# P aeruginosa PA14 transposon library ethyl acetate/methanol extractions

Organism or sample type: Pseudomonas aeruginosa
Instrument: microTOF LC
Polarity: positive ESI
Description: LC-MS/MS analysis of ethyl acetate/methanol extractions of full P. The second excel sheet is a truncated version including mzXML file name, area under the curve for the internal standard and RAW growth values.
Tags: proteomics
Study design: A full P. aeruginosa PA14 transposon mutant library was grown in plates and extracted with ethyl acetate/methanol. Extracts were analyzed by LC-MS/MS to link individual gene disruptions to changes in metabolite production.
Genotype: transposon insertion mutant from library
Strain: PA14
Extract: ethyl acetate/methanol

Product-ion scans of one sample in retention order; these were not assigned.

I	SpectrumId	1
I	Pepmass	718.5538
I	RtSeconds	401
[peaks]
71.0862,8.9
81.0706,11.5
149.1368,6.9
173.1258,8.3
205.1908,7.5
220.2202,6.9
237.2217,7.7
265.2600,6.6
266.2651,6.9
282.2821,6.0
283.2845,5.7
313.2801,4.9
321.2885,5.4
340.3107,8.9
341.2756,5.4
360.3154,9.2
551.2715,7.5
575.4993,11.7
576.5074,10.0
577.5168,100.0
578.5204,45.8
579.5298,13.5
675.2426,7.7

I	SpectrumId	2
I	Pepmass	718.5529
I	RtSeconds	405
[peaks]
109.1052,5.8
123.1165,6.3
149.1293,10.4
221.2245,6.6
226.9493,9.3
237.1438,6.0
239.2417,9.3
260.1719,19.2
261.1730,6.0
265.2578,16.8
282.2776,10.7
283.2852,6.0
291.0839,5.2
308.2967,7.4
313.2687,11.8
354.2680,6.9
420.2621,8.8
568.0554,6.9
575.5096,6.6
576.4947,4.9
577.2031,3.8
577.5175,100.0
578.5313,30.2
579.5316,10.2
675.2667,4.4
676.2549,5.2
689.3627,6.6

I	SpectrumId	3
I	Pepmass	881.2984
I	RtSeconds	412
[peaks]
116.0572,9.9
128.1452,3.0
170.0945,2.3
172.1157,21.3
173.1167,6.1
198.9658,3.1
210.0703,2.9
286.0352,8.4
319.2120,3.3
385.2446,2.2
411.1504,2.5
423.3105,2.6
438.9268,2.0
469.1145,2.8
471.1038,100.0
472.1079,26.1
472.4629,3.6
473.1003,39.7
473.3901,2.2
474.1023,17.1
475.0918,9.0
476.0983,2.0
497.3593,3.3
546.5367,2.6
577.4958,2.5
658.1422,2.2
762.4781,2.0

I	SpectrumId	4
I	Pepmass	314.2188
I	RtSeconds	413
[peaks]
69.0748,25.0
107.0442,29.8
154.0177,26.9
167.0824,19.2
175.0634,56.7
176.0708,25.0
179.0718,19.2
188.0755,73.1
199.0703,30.8
202.1073,25.0
212.0679,29.8
227.1025,30.8
260.0612,28.8
286.2317,18.3
312.2010,100.0

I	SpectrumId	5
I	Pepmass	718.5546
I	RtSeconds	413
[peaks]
81.0742,8.5
83.0858,7.6
95.0865,5.9
97.1046,8.2
109.1049,12.7
121.1089,8.2
124.0161,9.6
135.1139,5.4
165.1600,6.8
239.2386,10.7
260.1640,16.7
261.1828,5.6
265.2521,7.1
282.2931,5.6
313.2731,8.8
461.2792,7.6
574.6313,3.7
575.4990,5.9
577.5201,100.0
578.5181,22.6
579.5185,6.8
627.4092,5.6
675.2629,4.0
686.5025,10.2

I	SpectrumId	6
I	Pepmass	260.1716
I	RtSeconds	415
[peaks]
118.0631,9.9
129.0562,8.2
134.0639,7.7
146.0602,24.6
147.0669,44.9
148.0724,7.4
158.0544,7.9
159.0656,6.9
162.0539,15.1
175.0641,100.0
176.0676,37.2
184.0705,6.9
186.0568,17.1
187.0596,13.6
188.0726,23.8
189.0677,8.2
200.1007,6.7
201.1118,5.5
202.0892,11.7
212.1422,5.7
219.1150,5.5
232.1638,6.4
258.1483,22.1

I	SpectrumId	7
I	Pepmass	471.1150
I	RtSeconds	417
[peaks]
70.0687,9.1
116.0532,22.0
156.1287,9.4
163.1101,12.0
172.1156,100.0
177.1575,12.6
243.1185,8.5
282.2766,6.3
286.0423,6.3
288.0550,8.5
300.0022,6.0
430.4219,7.6
469.3459,11.6
471.1113,8.2

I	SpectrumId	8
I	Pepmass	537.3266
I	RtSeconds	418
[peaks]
163.1508,94.4
286.1816,75.0
318.8022,61.1
331.2004,100.0
496.2796,61.1
534.8577,61.1

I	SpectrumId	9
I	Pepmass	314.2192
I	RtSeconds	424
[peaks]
107.0441,25.2
133.0545,25.2
147.0656,14.6
159.0835,23.2
162.0537,14.6
163.1102,19.9
172.0956,17.9
175.0614,100.0
176.0565,20.5
186.0610,14.6
188.0755,74.8
189.0731,37.1
197.0823,19.2
198.0768,12.6
200.0733,23.8
201.0663,23.8
202.0984,11.9
212.0583,15.9
233.1746,13.9
254.0926,17.2
259.2289,17.2
260.0609,23.2
312.1986,31.1
312.3595,25.2

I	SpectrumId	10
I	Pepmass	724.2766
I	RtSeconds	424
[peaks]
221.0437,3.0
241.1943,3.0
252.2771,2.9
263.0089,2.8
279.1226,4.2
302.9847,2.8
335.0280,3.3
359.0518,4.6
361.0417,8.5
369.0648,6.5
381.0565,5.0
398.0733,3.3
400.0724,4.7
403.1125,3.5
415.0990,8.2
417.1044,5.0
421.0581,3.5
433.1172,9.7
481.3563,3.0
493.1486,3.0
497.0753,3.2
583.2237,2.9
611.1345,5.0
612.1276,3.2
627.1761,6.4
628.1790,3.2
651.1760,4.7
667.2021,19.8
668.2011,11.0
669.1973,6.3
683.2294,100.0
684.2308,35.4
685.2293,50.3
685.4442,3.4
686.2344,17.4
687.2009,7.0

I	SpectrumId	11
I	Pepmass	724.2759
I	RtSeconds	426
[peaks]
279.1201,3.9
333.0399,3.5
347.0356,2.9
351.0583,3.3
359.0476,12.0
361.0518,2.2
377.0541,3.0
381.0787,2.2
393.0173,2.2
399.0796,7.6
401.0806,3.2
415.1069,8.0
416.1130,3.5
433.1203,5.8
435.1229,2.4
449.1047,2.6
461.0484,2.7
491.1130,2.4
493.1518,2.2
549.2140,6.3
578.5315,2.7
612.1309,2.8
627.1702,2.7
629.1691,2.4
651.1821,2.8
667.2043,23.2
668.2019,6.3
669.1984,6.0
670.2138,3.2
683.2357,100.0
683.9790,2.3
684.2390,40.4
685.2368,51.4
686.2454,15.7
687.2370,2.8
702.2599,2.4

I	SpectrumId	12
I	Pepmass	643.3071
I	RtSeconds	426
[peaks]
123.1167,4.7
260.1650,12.5
274.1873,7.5
280.8984,4.7
284.2628,5.7
286.1897,5.7
289.1953,5.2
302.9367,6.0
343.3526,4.7
363.2509,6.2
375.1797,6.5
376.1868,4.7
393.2953,7.7
572.5622,5.2
638.7180,8.0
641.4433,4.7
643.2979,100.0

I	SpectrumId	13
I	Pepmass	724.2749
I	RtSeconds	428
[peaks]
215.1331,3.9
249.1290,3.3
279.1165,5.2
333.0502,3.2
349.0696,3.8
359.0527,6.6
360.0452,3.3
367.0693,3.2
377.0578,4.0
385.0833,4.7
399.0756,8.5
401.0858,4.8
403.0927,5.3
415.1185,3.2
416.1086,6.2
417.1084,3.7
433.1167,8.2
435.1099,4.6
479.0670,4.4
493.1468,5.8
579.5289,3.8
611.1205,3.9
627.1585,5.2
630.1851,4.5
667.2042,16.1
668.2004,8.2
669.1967,8.3
673.1254,3.6
683.2310,100.0
684.2375,32.1
685.2313,90.5
685.4357,4.2
686.2339,13.3
687.2211,3.8
721.3530,4.8
722.3312,5.5

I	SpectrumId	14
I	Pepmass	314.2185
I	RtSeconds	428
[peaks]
130.0648,7.9
145.0478,9.9
146.0592,9.5
154.0179,14.0
157.0864,7.9
159.0658,14.5
161.0415,7.9
162.0692,8.7
172.0751,12.0
175.0617,100.0
176.0703,6.6
177.0818,8.7
186.0593,17.4
188.0703,67.8
190.0909,13.2
202.0804,10.3
210.1050,10.3
214.1059,12.0
240.7399,10.7
258.0713,10.3
312.1963,21.1
312.3682,5.4

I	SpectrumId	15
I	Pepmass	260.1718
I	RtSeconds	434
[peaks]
129.0657,5.0
130.0795,3.7
134.0568,4.2
146.0624,11.8
147.0699,17.2
148.0649,2.6
161.0496,4.1
162.0623,2.8
174.0627,2.7
175.0646,100.0
176.0711,16.8
177.0819,2.8
186.0577,9.4
187.0576,9.8
188.0721,24.2
190.0861,2.6
200.0740,3.5
202.0925,9.2
204.0970,2.7
212.1055,7.5
258.1474,18.6

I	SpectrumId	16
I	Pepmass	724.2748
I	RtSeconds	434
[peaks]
147.1202,3.9
223.0669,4.0
227.2086,3.7
241.2545,3.7
243.0896,3.7
244.9615,5.2
279.1117,7.0
289.2164,4.0
333.0254,6.3
349.0685,5.0
350.0695,5.6
359.0482,13.3
360.0501,4.0
361.0547,3.9
370.0728,4.0
377.0643,5.4
381.0789,6.5
395.0157,3.7
416.1300,4.5
417.1058,4.1
418.1218,3.7
433.1266,6.1
464.2282,4.4
488.6573,4.4
627.1550,5.5
630.1596,5.4
667.2092,13.3
668.2321,4.8
669.1995,8.1
683.2316,100.0
684.2320,35.8
685.2319,39.1
685.4427,11.8
686.2338,14.7
686.4327,5.5
687.2178,4.7

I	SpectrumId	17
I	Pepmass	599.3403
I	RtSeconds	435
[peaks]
90.9743,24.2
99.0807,36.4
127.0729,31.3
158.9614,19.2
179.1319,40.4
226.9493,24.2
260.1680,100.0
261.1741,38.4
272.1957,22.2
273.2061,21.2
274.1024,20.2
286.1676,28.3
495.3022,30.3
502.4347,27.3
525.6130,19.2
542.3745,20.2
577.4061,21.2
595.5742,19.2
597.5358,29.3

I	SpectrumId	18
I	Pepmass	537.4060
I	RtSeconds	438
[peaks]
226.9504,27.7
244.1353,37.4
286.1797,43.4
287.1726,32.5
304.1924,24.1
344.9617,30.1
349.2249,41.0
369.2044,100.0
375.2919,24.1
404.3580,33.7
493.4337,25.3
495.2761,28.9
533.3743,28.9
535.4150,62.6

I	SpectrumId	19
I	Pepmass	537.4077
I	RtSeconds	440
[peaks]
137.1069,22.6
206.1875,40.5
235.2530,29.8
243.0696,35.7
258.1429,33.3
260.1747,33.3
280.1931,25.0
286.1675,44.0
288.1982,32.1
337.9168,31.0
365.1111,34.5
369.2119,100.0
393.2691,23.8
491.5074,26.2
497.4043,22.6
526.6069,22.6
533.3716,25.0
535.3848,48.8

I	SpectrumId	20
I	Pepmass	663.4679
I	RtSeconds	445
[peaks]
129.0988,6.6
150.0557,11.1
251.0522,8.7
290.8638,7.2
307.1079,8.7
327.0906,14.4
329.0793,9.3
337.2347,8.1
383.1335,52.1
385.1426,7.2
429.8116,5.7
439.2045,68.8
440.2054,16.8
441.1951,12.3
495.2594,100.0
495.9363,6.0
496.2672,17.7
497.2631,5.1
551.3266,80.9
552.3200,46.1
607.3843,60.5
608.3839,15.3
609.3901,10.8

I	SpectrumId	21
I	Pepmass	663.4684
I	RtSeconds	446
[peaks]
119.0896,5.0
272.1304,2.9
307.1085,2.9
327.0843,12.9
383.1376,32.6
384.1432,7.7
399.7137,2.9
431.1477,5.0
439.1984,75.8
440.2016,12.7
441.2156,2.8
483.4400,3.9
492.8292,2.2
494.8539,2.5
495.2621,100.0
496.2631,42.1
497.2656,2.7
549.2051,2.8
551.3232,76.8
552.3309,19.6
553.3379,2.7
607.3876,31.5
607.6820,3.5
608.2301,3.1
608.3741,13.7
609.3963,6.0
661.4538,4.9

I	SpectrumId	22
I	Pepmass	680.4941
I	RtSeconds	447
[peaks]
251.0423,10.8
328.0860,9.4
383.1333,19.1
439.1954,53.2
440.2066,17.3
495.2574,100.0
496.2638,43.2
497.2578,7.9
502.5593,13.7
509.8588,13.3
551.3217,96.4
552.3272,34.9
553.3157,16.6
554.3556,11.2
569.4190,9.7
607.3813,62.9
608.3867,35.6
663.4448,32.4
664.4549,23.4
665.4691,11.5
677.5058,14.7
678.4448,5.8

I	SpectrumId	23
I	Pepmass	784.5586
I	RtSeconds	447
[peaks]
118.1247,3.5
122.0971,100.0
123.0964,11.7
124.0865,26.3
125.0804,2.8
439.2053,5.2
452.3127,2.1
491.3908,2.5
495.2646,11.3
496.2530,2.3
551.3282,3.1
607.3837,4.5
608.3978,2.9
685.4301,2.6

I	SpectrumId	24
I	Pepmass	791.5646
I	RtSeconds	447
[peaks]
127.0719,7.7
129.1037,53.4
130.1596,100.0
131.1609,10.3
131.9136,3.5
384.1679,5.0
439.1921,5.9
496.2491,4.6
537.3792,5.5
572.7243,7.2
607.3365,2.8
685.4099,10.3
723.4912,4.2

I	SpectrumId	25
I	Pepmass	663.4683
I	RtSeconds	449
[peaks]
148.1183,2.6
167.1148,2.4
251.0403,4.4
307.1065,6.5
325.1148,2.0
327.0726,10.0
328.0752,2.1
363.1753,2.7
383.1372,22.0
384.1376,12.9
419.1237,2.1
419.2493,2.8
439.2003,34.4
439.3535,3.1
440.2059,4.9
441.1894,5.7
475.2912,2.5
494.3778,2.6
495.2636,100.0
496.2645,30.2
497.2760,8.1
522.7790,5.2
533.1776,3.2
551.3249,67.5
552.3322,26.9
553.3319,7.8
594.5602,2.6
607.3912,40.0
608.3966,14.5
609.3938,5.4
661.4882,2.2
663.4627,4.7

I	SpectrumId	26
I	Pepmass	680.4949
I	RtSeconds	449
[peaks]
308.1822,7.9
327.0782,10.8
342.2643,7.3
371.1138,6.4
383.1473,7.3
384.1494,7.3
439.2017,52.8
440.1988,16.0
441.2064,10.2
461.9213,7.0
495.2645,76.7
496.2673,26.5
497.2520,5.8
551.3229,100.0
551.9169,5.0
552.3328,16.9
553.3519,7.0
561.3271,6.1
607.3853,58.0
608.3782,21.6
609.4083,6.7
621.2912,5.5
631.3887,5.2
632.4075,5.2
663.4532,32.9
664.4457,9.9
677.4025,10.2
678.3962,3.8

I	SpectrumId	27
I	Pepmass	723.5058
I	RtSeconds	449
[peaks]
383.1326,3.1
439.2062,7.2
495.2647,13.5
496.2732,3.6
551.3252,7.1
552.3287,3.0
607.3896,8.4
608.3896,3.1
663.4456,2.9
664.4561,2.5
685.4310,100.0
686.4332,17.0
687.4416,2.2

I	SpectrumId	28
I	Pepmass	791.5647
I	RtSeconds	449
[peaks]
122.0950,8.6
123.0967,12.6
124.1032,5.6
125.1040,7.2
129.1021,100.0
130.1087,13.8
130.1609,69.9
131.1641,11.9
204.1779,5.1
205.1353,7.0
235.1052,4.9
334.3509,6.3
440.1982,4.9
496.2743,7.7
503.4754,7.7
608.3885,5.6
685.4224,9.1
686.4835,7.2
705.5353,5.4

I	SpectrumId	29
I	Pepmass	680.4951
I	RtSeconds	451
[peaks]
147.1228,10.4
251.0334,8.3
363.1710,19.3
383.1422,25.2
384.1323,10.4
439.2038,43.6
440.2026,22.9
441.2002,7.7
495.2612,100.0
496.2739,31.4
513.2780,5.6
551.3268,73.0
552.3259,25.5
553.3230,11.6
607.3879,54.3
608.3902,33.8
609.3954,5.0
631.4053,7.7
663.4664,25.2
664.4606,5.9
677.4200,11.3
678.4169,3.9

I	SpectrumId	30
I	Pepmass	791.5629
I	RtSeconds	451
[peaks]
122.0928,8.0
123.0949,4.8
125.0829,6.5
129.1030,100.0
129.9947,5.5
130.1590,63.9
131.1624,13.5
361.7078,7.5
384.1573,6.5
399.4480,7.2
495.2976,4.6
496.2700,4.8
551.3495,9.6
607.3722,3.4
664.4435,4.1
685.4385,5.1
686.4350,4.8
789.5914,4.8
